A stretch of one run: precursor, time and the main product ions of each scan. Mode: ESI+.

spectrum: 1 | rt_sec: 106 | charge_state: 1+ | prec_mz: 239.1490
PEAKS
[59.050, 1] / [87.045, 1] / [89.061, 100] / [90.064, 3] / [91.055, 2] / [107.071, 3] /
[133.086, 61] / [134.090, 2] / [151.097, 6] / [163.076, 3] / [177.113, 9] / [192.103, 3] /
[195.123, 10] / [221.139, 3] / [239.150, 20]

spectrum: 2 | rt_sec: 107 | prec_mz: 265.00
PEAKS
[196.967, 2] / [214.978, 1] / [223.977, 42] / [237.992, 2] / [241.988, 100] / [251.984, 1] /
[256.004, 34]

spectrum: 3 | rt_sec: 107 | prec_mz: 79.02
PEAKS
[61.012, 20] / [62.020, 6] / [62.991, 2] / [63.999, 66] / [79.022, 100]

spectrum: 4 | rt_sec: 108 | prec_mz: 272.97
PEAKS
[98.013, 1] / [100.006, 1] / [158.951, 1] / [195.138, 9] / [196.142, 2] / [255.160, 15] /
[256.164, 5] / [272.970, 100]

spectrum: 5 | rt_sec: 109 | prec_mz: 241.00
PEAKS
[89.061, 4] / [90.064, 3] / [105.034, 3] / [195.123, 17] / [209.060, 11] / [212.869, 2] /
[213.993, 100] / [223.978, 55] / [232.004, 75]

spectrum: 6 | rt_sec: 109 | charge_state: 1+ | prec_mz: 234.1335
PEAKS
[54.035, 3] / [84.045, 58] / [87.045, 4] / [88.022, 3] / [89.061, 19] / [100.076, 3] /
[128.071, 26] / [133.086, 4] / [144.993, 11] / [155.071, 3] / [173.082, 12] / [179.107, 3] /
[193.130, 2] / [206.139, 11] / [216.124, 9] / [217.108, 45] / [217.131, 30] / [234.134, 100]

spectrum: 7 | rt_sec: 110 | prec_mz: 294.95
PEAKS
[71.876, 2] / [149.024, 2] / [154.045, 2] / [157.050, 11] / [184.020, 18] / [203.093, 3] /
[215.853, 2] / [240.082, 10] / [250.989, 5] / [294.953, 100]

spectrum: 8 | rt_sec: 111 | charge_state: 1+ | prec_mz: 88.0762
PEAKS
[70.066, 25] / [71.069, 1] / [72.045, 10] / [88.077, 100]

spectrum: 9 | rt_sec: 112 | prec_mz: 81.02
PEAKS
[61.012, 1] / [62.011, 1] / [62.015, 4] / [63.008, 21] / [63.999, 7] / [64.015, 5] /
[64.987, 2] / [64.998, 5] / [65.002, 6] / [65.995, 60] / [81.018, 100]

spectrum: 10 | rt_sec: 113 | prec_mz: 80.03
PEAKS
[61.012, 31] / [62.015, 1] / [62.020, 8] / [62.991, 4] / [63.008, 2] / [63.999, 100] /
[64.998, 2] / [65.002, 2] / [65.995, 5]

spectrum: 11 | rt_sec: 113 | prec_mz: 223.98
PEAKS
[54.075, 5] / [67.930, 5] / [72.046, 10] / [115.143, 6] / [149.024, 100] / [150.027, 7] /
[177.056, 50] / [178.059, 10] / [196.967, 8] / [223.977, 10]

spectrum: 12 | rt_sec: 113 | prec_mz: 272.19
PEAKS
[195.139, 46] / [196.142, 1] / [255.160, 100] / [256.163, 10] / [272.189, 2]

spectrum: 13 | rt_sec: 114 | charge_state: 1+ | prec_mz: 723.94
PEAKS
[59.017, 1] / [75.893, 1] / [155.987, 2] / [212.951, 2] / [241.988, 5] / [344.687, 2] /
[446.948, 6] / [464.896, 3] / [464.959, 61] / [465.953, 7] / [473.959, 100] / [474.956, 6] /
[531.132, 2] / [543.740, 2] / [687.924, 3] / [696.931, 25]

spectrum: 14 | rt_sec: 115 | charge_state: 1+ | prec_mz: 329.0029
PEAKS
[79.022, 50] / [98.985, 41] / [174.993, 16] / [176.990, 7] / [223.978, 10] / [241.988, 10] /
[250.988, 100] / [251.990, 2] / [252.998, 6] / [301.991, 5] / [329.006, 1]

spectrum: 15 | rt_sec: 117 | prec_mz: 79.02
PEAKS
[61.012, 20] / [62.020, 5] / [62.991, 3] / [63.999, 65] / [79.022, 100]

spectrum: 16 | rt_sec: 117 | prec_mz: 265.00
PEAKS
[196.966, 2] / [223.978, 62] / [237.994, 2] / [241.988, 100] / [242.991, 1] / [251.984, 2] /
[256.004, 34]

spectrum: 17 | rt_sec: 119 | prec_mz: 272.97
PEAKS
[101.018, 2] / [154.820, 2] / [248.767, 2] / [254.212, 20] / [255.161, 11] / [255.213, 3] /
[272.971, 100]

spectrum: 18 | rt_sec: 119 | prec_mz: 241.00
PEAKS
[196.967, 4] / [209.061, 4] / [213.993, 100] / [223.978, 48] / [232.004, 66]

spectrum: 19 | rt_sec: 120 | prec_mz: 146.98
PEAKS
[64.928, 11] / [69.071, 1] / [86.097, 25] / [87.101, 2] / [105.955, 6] / [121.967, 1] /
[122.970, 1] / [123.965, 100] / [124.969, 1] / [128.071, 1] / [146.981, 5]

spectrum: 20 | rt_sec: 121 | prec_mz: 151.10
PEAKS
[58.066, 10] / [59.074, 15] / [89.061, 100] / [90.064, 2] / [107.086, 2] / [109.066, 1] /
[128.982, 1] / [151.098, 3]

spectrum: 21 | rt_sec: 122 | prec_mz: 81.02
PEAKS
[61.012, 1] / [62.011, 2] / [62.015, 4] / [63.008, 20] / [63.999, 7] / [64.015, 4] /
[64.987, 2] / [64.998, 5] / [65.002, 6] / [65.995, 60] / [81.018, 100]

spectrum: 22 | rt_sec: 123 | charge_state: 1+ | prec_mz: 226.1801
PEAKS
[81.071, 10] / [83.086, 7] / [93.071, 3] / [95.087, 9] / [97.102, 5] / [100.077, 4] /
[107.086, 6] / [111.081, 2] / [114.962, 2] / [121.102, 5] / [163.149, 21] / [173.133, 8] /
[180.175, 32] / [181.159, 7] / [198.185, 10] / [208.170, 6] / [209.155, 3] / [226.181, 100]

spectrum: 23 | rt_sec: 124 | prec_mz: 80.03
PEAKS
[61.012, 30] / [62.015, 1] / [62.019, 8] / [62.991, 4] / [63.008, 2] / [63.999, 100] /
[64.998, 2] / [65.002, 2] / [65.994, 5]

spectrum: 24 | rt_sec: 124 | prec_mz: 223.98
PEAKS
[54.975, 4] / [59.050, 6] / [89.060, 7] / [140.183, 5] / [149.024, 100] / [177.055, 37] /
[223.978, 8]

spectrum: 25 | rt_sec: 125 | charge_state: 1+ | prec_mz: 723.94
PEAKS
[223.977, 2] / [241.988, 2] / [250.989, 1] / [337.179, 1] / [446.950, 4] / [464.959, 53] /
[465.956, 8] / [473.960, 100] / [474.955, 2] / [687.930, 1] / [696.928, 20]

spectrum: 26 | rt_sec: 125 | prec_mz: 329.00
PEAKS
[79.022, 44] / [98.985, 48] / [174.993, 20] / [176.990, 10] / [223.977, 7] / [241.988, 7] /
[250.988, 100] / [252.998, 8] / [301.992, 3]

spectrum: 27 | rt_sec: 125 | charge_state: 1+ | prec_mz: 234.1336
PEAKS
[54.035, 3] / [84.045, 100] / [87.045, 12] / [88.023, 5] / [89.061, 28] / [100.076, 5] /
[101.061, 12] / [111.045, 4] / [128.071, 26] / [133.086, 6] / [155.071, 4] / [173.082, 11] /
[179.107, 4] / [206.139, 6] / [216.123, 11] / [217.108, 54] / [217.131, 38] / [234.134, 96]

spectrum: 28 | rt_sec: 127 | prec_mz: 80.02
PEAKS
[61.012, 30] / [62.015, 1] / [62.020, 8] / [62.991, 4] / [63.007, 2] / [63.999, 100] /
[64.998, 2] / [65.002, 3] / [65.995, 5] / [80.021, 3]

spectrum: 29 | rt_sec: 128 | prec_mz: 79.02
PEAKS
[61.012, 20] / [62.020, 5] / [62.991, 3] / [63.999, 64] / [79.022, 100]

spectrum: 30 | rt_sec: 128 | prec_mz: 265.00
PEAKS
[196.967, 2] / [214.978, 2] / [223.978, 58] / [237.994, 2] / [241.988, 100] / [242.990, 1] /
[251.984, 1] / [256.004, 35]

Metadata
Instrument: Q Exactive
Preparation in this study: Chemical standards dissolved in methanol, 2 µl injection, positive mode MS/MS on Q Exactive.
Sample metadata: run type: standard; method: positive mode MS/MS, Q Exactive, 2 µl injection; extract: methanol; material: chemical standards of root exudate compounds
Title: Library of exudate compounds
